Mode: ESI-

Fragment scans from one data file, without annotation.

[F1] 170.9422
   Product m/z       Relative
       124.938             53
       154.948             54
       170.942            100

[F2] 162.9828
   Product m/z       Relative
       134.865            100

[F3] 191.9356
   Product m/z       Relative
       134.868             81
       162.982             94
       180.974            100

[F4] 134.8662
   Product m/z       Relative
       132.867             61
       134.865            100

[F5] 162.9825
   Product m/z       Relative
       134.869             41
       146.941             40
       162.982            100

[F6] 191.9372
   Product m/z       Relative
       134.865             68
       162.985            100
       178.976             68

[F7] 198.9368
   Product m/z       Relative
       124.938             53
       170.942            100

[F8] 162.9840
   Product m/z       Relative
       132.868             71
       134.864            100
       162.983             96

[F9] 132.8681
   Product m/z       Relative
       132.867            100

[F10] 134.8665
   Product m/z       Relative
       132.868            100

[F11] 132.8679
   Product m/z       Relative
       132.869            100

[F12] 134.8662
   Product m/z       Relative
       132.868            100
